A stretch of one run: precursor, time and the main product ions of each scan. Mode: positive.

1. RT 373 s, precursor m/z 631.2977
50-100% at m/z 631.297.
15-50% at m/z 329.131,341.130.
4-15% at m/z 316.338.
0-4% at m/z 233.024,300.754,308.196.

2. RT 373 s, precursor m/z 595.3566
50-100% at m/z 180.104.
15-50% at m/z 303.174.
4-15% at m/z 124.077,138.093,181.108,305.189.
0-4% at m/z 120.082.

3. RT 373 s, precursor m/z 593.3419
50-100% at m/z 180.104,303.174.
15-50% at m/z 124.077.
4-15% at m/z 120.082,136.078,138.093,164.073,343.170,344.177,468.255.

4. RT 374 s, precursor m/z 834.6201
50-100% at m/z 355.267,373.278.
15-50% at m/z 426.326.
4-15% at m/z 95.087,107.087,119.087,133.103,145.103,159.119,337.256.

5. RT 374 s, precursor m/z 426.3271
50-100% at m/z 355.268,373.279.
4-15% at m/z 93.071,105.071,107.087,119.087,145.103,147.119,159.119,213.167.

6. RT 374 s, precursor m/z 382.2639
50-100% at m/z 107.051,288.098.
15-50% at m/z 108.054,139.041,165.093,181.052,182.055,287.095,301.185,319.194.

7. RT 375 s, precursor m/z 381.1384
50-100% at m/z 107.051.
15-50% at m/z 139.041,163.041,181.052,275.095,287.095.
4-15% at m/z 169.052,193.052.

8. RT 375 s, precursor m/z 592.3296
50-100% at m/z 180.104,343.169.
15-50% at m/z 124.077,136.078,164.073,303.174,344.174,592.330.
4-15% at m/z 138.093,468.255.

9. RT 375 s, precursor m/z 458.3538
50-100% at m/z 85.030,458.354.
4-15% at m/z 60.082,81.071,95.087,315.258.
0-4% at m/z 55.055,57.071,69.071,83.087.

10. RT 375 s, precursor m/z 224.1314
50-100% at m/z 93.071,224.131.
15-50% at m/z 79.055,91.055,121.066,165.057.
4-15% at m/z 58.066,60.082,113.965,159.972.

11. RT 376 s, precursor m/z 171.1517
50-100% at m/z 72.045,89.072,171.151.
15-50% at m/z 55.055,83.087.
4-15% at m/z 111.082.
0-4% at m/z 124.021.

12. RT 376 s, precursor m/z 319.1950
50-100% at m/z 165.094.
15-50% at m/z 149.098,203.109,283.173,301.186.
4-15% at m/z 55.055,125.097,137.098,189.094,319.192.

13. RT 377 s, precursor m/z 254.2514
50-100% at m/z 254.251.
4-15% at m/z 55.055,56.051,57.071,67.055,69.071,79.055,83.087,95.087,224.240.

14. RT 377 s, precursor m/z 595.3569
50-100% at m/z 180.104.
15-50% at m/z 303.174.
4-15% at m/z 120.082,124.077,138.093,305.190.

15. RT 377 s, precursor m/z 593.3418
50-100% at m/z 180.104,303.174.
15-50% at m/z 124.078,344.177,593.341.
4-15% at m/z 136.078,138.094,285.164,343.169,468.252.

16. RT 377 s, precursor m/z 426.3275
50-100% at m/z 355.268,373.279.
4-15% at m/z 81.071,105.071,107.087,119.087,159.119,185.136,213.166,337.258.

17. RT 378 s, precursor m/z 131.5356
50-100% at m/z 86.098,88.005.
15-50% at m/z 97.011.
4-15% at m/z 69.071,79.000,115.966.

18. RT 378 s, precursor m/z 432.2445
50-100% at m/z 105.071.
15-50% at m/z 121.067.
4-15% at m/z 69.035,93.071,147.067,387.185.
0-4% at m/z 129.057.

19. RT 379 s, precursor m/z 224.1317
50-100% at m/z 93.071,224.131.
15-50% at m/z 79.055,91.055,121.067,165.057.
4-15% at m/z 58.066,60.082,113.965,119.051.

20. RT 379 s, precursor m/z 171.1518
50-100% at m/z 72.045,89.072,171.152.
15-50% at m/z 55.055,83.087.
0-4% at m/z 119.096,148.978.

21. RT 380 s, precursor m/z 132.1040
50-100% at m/z 86.098,88.005.
15-50% at m/z 89.003,97.011,98.008.
4-15% at m/z 69.071,115.966.
0-4% at m/z 79.000,117.961,132.104.

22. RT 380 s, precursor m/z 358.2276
50-100% at m/z 57.071.
15-50% at m/z 221.120,239.131,277.183,295.193.
4-15% at m/z 109.067,119.088,137.097,165.131,193.126.

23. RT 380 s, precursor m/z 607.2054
50-100% at m/z 107.051.
15-50% at m/z 165.021,177.021,195.031,213.094,313.075,407.116.
4-15% at m/z 109.030,301.074,395.117.

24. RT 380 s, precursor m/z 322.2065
50-100% at m/z 191.109.
15-50% at m/z 151.077,305.180.
4-15% at m/z 85.901,111.082,119.024,136.938,163.988,216.240,235.253.

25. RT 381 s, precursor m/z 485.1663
50-100% at m/z 165.021,285.080.
15-50% at m/z 183.032,213.094.
4-15% at m/z 95.087,107.051,147.046,177.021,273.079,390.846.

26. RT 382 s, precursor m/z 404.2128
50-100% at m/z 105.071.
15-50% at m/z 93.071,121.066.
4-15% at m/z 69.035,83.050,85.030,111.046,129.057,147.067.
0-4% at m/z 267.127.

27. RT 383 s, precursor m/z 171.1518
50-100% at m/z 72.045,89.072,171.152.
15-50% at m/z 55.055,83.087.
4-15% at m/z 100.113.
0-4% at m/z 89.941,125.098,135.935,153.130.

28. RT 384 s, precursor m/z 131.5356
50-100% at m/z 86.098,88.005.
15-50% at m/z 97.011.
4-15% at m/z 79.000,115.966.
0-4% at m/z 69.071,116.974.

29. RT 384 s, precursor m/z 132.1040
50-100% at m/z 86.098.
15-50% at m/z 88.005,89.003,97.011.
4-15% at m/z 69.071,98.009,115.966.
0-4% at m/z 79.998,117.961,132.104.

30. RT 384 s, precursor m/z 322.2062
50-100% at m/z 191.109.
15-50% at m/z 151.077,305.178.
4-15% at m/z 79.067,79.082,103.984,135.082,163.079,173.098,273.733.

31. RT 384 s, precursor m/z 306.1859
50-100% at m/z 151.077,306.187.
15-50% at m/z 150.070.
4-15% at m/z 95.087,122.074,123.082,126.106,162.070,191.109,288.175.

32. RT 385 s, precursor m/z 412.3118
50-100% at m/z 412.311.
15-50% at m/z 67.055,69.071,85.030,95.087,109.103,121.103.
4-15% at m/z 60.082,81.071,93.071.

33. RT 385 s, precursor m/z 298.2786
50-100% at m/z 280.267.
15-50% at m/z 55.055,56.050.
4-15% at m/z 67.055,69.071,79.055,81.071,83.087,95.087,250.256.

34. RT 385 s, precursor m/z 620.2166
50-100% at m/z 620.215.
15-50% at m/z 561.202.
4-15% at m/z 55.896,102.868,203.884,487.166,502.190,546.177.
0-4% at m/z 68.026.

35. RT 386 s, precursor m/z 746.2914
50-100% at m/z 177.057.
15-50% at m/z 117.035,131.051,145.030,161.062,163.078.
4-15% at m/z 103.056,133.067,147.046,291.106.

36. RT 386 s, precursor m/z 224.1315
50-100% at m/z 93.071,224.131.
15-50% at m/z 79.055,91.055,121.066,165.057.
4-15% at m/z 58.066,60.082,113.965,159.971.

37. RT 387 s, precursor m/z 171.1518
50-100% at m/z 72.045,89.072,171.151.
15-50% at m/z 55.055,83.087.
4-15% at m/z 69.071.
0-4% at m/z 82.974,100.113,108.976.

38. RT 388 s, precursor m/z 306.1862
50-100% at m/z 151.077,306.187.
15-50% at m/z 150.069,162.070.
4-15% at m/z 95.087,123.082,126.106,191.110,270.166,288.175.

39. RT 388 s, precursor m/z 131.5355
50-100% at m/z 86.098,88.005.
15-50% at m/z 97.011.
4-15% at m/z 69.071,79.000,115.966.

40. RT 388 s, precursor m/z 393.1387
50-100% at m/z 179.036.
15-50% at m/z 107.051,147.046,167.036,197.047,287.095,299.094,393.138.
4-15% at m/z 85.030,149.025.

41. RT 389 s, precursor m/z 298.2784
50-100% at m/z 280.267.
15-50% at m/z 67.055.
4-15% at m/z 55.055,56.050,57.071,69.071,79.055,81.071,95.087,134.070.

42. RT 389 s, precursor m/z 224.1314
50-100% at m/z 93.071,224.131.
15-50% at m/z 79.055,91.055,113.965,121.067,165.057.
4-15% at m/z 58.066,141.961,159.971.

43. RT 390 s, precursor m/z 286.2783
50-100% at m/z 268.267.
15-50% at m/z 56.051.
4-15% at m/z 55.055,57.071,67.055,69.071,81.071,83.087,95.087,238.256.

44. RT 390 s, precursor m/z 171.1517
50-100% at m/z 72.045,89.072,171.152.
15-50% at m/z 55.055,83.087.

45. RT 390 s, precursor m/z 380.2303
50-100% at m/z 75.027,151.077.
15-50% at m/z 69.071,92.054,95.087,191.109,230.160.
4-15% at m/z 123.082,242.161,380.234.

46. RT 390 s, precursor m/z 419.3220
50-100% at m/z 57.071,71.087,149.025.
15-50% at m/z 85.103,376.266.
4-15% at m/z 123.081,178.948,277.718,355.276,365.257.

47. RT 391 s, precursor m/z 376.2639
50-100% at m/z 376.264.
15-50% at m/z 57.071.
4-15% at m/z 125.072,209.131,275.178,292.206,293.190,302.191.
0-4% at m/z 126.057,219.115.

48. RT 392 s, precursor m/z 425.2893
50-100% at m/z 75.027,151.078,230.160,380.230.
15-50% at m/z 69.071,92.054,191.109.
4-15% at m/z 111.118,139.113,242.160.

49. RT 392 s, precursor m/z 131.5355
50-100% at m/z 86.098,88.005.
15-50% at m/z 97.011,115.966.
4-15% at m/z 69.071,79.000,116.973.

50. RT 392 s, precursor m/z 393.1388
50-100% at m/z 376.264.
15-50% at m/z 57.071.
4-15% at m/z 179.036,209.131,275.179,287.095,293.190,299.095,302.190.
0-4% at m/z 292.206.

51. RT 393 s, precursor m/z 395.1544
50-100% at m/z 107.051.
15-50% at m/z 153.057,177.057,195.068,289.111,301.111,377.267,378.270.
4-15% at m/z 57.071,183.068.

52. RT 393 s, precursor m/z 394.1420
50-100% at m/z 376.264,377.267.
15-50% at m/z 57.071,179.036.
4-15% at m/z 180.040,209.132,288.099,299.095,300.099,302.190.

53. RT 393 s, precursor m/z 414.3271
50-100% at m/z 95.087,414.327.
15-50% at m/z 67.055,81.071,109.103.
4-15% at m/z 60.082,69.071,97.102,123.118,211.209.

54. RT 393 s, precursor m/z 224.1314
50-100% at m/z 93.071,224.131.
15-50% at m/z 79.055,91.055,113.965,121.066,165.057.
4-15% at m/z 58.066,141.960,159.971.

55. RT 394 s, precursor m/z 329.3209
50-100% at m/z 268.267.
15-50% at m/z 98.985,329.320.
4-15% at m/z 57.071,71.086,95.087.

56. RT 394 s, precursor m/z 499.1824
50-100% at m/z 191.036,405.138.
15-50% at m/z 179.036,209.047,285.079,311.095.
4-15% at m/z 107.051,123.046,267.067,299.094.

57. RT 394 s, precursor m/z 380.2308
50-100% at m/z 75.027,151.077,230.160.
15-50% at m/z 69.071,92.054,191.109,380.230.
4-15% at m/z 123.083,242.160,271.173.

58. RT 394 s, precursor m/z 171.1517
50-100% at m/z 72.045,89.072,171.151.
15-50% at m/z 55.055,83.087.
4-15% at m/z 100.113.
0-4% at m/z 80.985.

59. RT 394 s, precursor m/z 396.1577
50-100% at m/z 107.051.
15-50% at m/z 108.054,153.057,177.057,195.068,196.071,301.111,302.114.
4-15% at m/z 289.111,290.114.

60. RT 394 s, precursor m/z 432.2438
50-100% at m/z 105.071.
15-50% at m/z 119.087,121.066,133.066.
4-15% at m/z 69.035,93.071,111.046,134.070,135.082,387.188.

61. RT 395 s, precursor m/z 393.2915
50-100% at m/z 179.036,299.095,376.264.
15-50% at m/z 57.071,107.051,149.025,167.036,197.047,287.095.
4-15% at m/z 147.046.

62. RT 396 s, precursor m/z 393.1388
50-100% at m/z 179.036,299.095.
15-50% at m/z 107.051,167.036,197.047,287.095.
4-15% at m/z 121.030,147.046,149.025,376.264.

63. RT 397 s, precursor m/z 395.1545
50-100% at m/z 107.051,301.111.
15-50% at m/z 153.057,177.057,195.068,289.111.
4-15% at m/z 149.062,183.068.
0-4% at m/z 207.068.

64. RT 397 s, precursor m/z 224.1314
50-100% at m/z 93.071,224.131.
15-50% at m/z 58.066,79.055,91.055,113.965,121.066,165.057.
4-15% at m/z 141.960,159.971.

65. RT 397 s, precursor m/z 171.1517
50-100% at m/z 72.045,89.072,171.151.
15-50% at m/z 55.055,83.087.
0-4% at m/z 111.081,153.941.

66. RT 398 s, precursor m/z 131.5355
50-100% at m/z 86.098,88.005.
15-50% at m/z 97.011.
4-15% at m/z 69.071,79.000,115.966,116.973.

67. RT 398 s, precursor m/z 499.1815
50-100% at m/z 179.036,299.095.
15-50% at m/z 149.026,167.036,197.047,287.095,311.058.
4-15% at m/z 107.050,147.046,213.094.

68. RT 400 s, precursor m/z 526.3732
50-100% at m/z 142.028.
15-50% at m/z 69.071,81.071,95.087,149.098,341.309,367.341.
4-15% at m/z 57.071,88.041,109.103.

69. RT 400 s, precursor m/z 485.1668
50-100% at m/z 107.051,165.021,177.021,195.032,379.122,391.122.
15-50% at m/z 109.030,271.064,285.079,297.080.

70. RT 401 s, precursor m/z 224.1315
50-100% at m/z 93.071,224.131.
15-50% at m/z 79.055,91.055,113.965,121.067,165.057.
4-15% at m/z 58.066,141.960,159.971.

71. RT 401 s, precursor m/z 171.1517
50-100% at m/z 72.045,89.072,171.152.
15-50% at m/z 55.055,83.087.
4-15% at m/z 148.980.
0-4% at m/z 98.883,100.114,111.082,126.015.

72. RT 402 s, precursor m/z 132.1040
50-100% at m/z 86.098,88.005.
15-50% at m/z 89.003,97.011,98.009.
4-15% at m/z 69.071,79.000,115.966,116.974,117.961.

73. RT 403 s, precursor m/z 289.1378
50-100% at m/z 105.035,168.083.
15-50% at m/z 167.075.
4-15% at m/z 271.128,289.138.
0-4% at m/z 95.051.

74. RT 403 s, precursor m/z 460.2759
50-100% at m/z 119.087.
15-50% at m/z 135.082.
4-15% at m/z 69.034,107.087,281.142,415.217.
0-4% at m/z 91.055.

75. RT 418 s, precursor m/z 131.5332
50-100% at m/z 86.096,88.004.
15-50% at m/z 97.009,115.964.
4-15% at m/z 69.070,78.998.
0-4% at m/z 116.972.

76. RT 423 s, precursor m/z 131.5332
50-100% at m/z 86.096,88.004.
15-50% at m/z 97.009,115.964.
4-15% at m/z 69.070,78.999,116.971.
0-4% at m/z 87.004.

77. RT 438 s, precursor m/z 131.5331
50-100% at m/z 86.096,88.004.
15-50% at m/z 97.009,115.964.
4-15% at m/z 78.999.
0-4% at m/z 69.070,116.971.

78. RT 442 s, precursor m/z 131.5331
50-100% at m/z 86.096,88.004.
15-50% at m/z 97.009,115.964.
4-15% at m/z 69.070,78.999,116.971.
0-4% at m/z 87.004.

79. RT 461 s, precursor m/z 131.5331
50-100% at m/z 86.096,88.004.
15-50% at m/z 97.009.
4-15% at m/z 69.070,78.999,115.963,116.971.
0-4% at m/z 87.004.

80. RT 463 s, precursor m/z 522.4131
50-100% at m/z 184.073.
15-50% at m/z 86.096,124.999,165.090,441.332.
0-4% at m/z 60.081,81.070,104.106,504.344.

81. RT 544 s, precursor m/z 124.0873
50-100% at m/z 124.087.
4-15% at m/z 57.046.

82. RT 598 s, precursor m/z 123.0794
50-100% at m/z 123.081.
15-50% at m/z 82.053.
0-4% at m/z 80.050,113.125.

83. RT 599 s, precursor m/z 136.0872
50-100% at m/z 91.054.
15-50% at m/z 136.087.

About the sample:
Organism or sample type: Mus musculus
MS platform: Q Exactive
Data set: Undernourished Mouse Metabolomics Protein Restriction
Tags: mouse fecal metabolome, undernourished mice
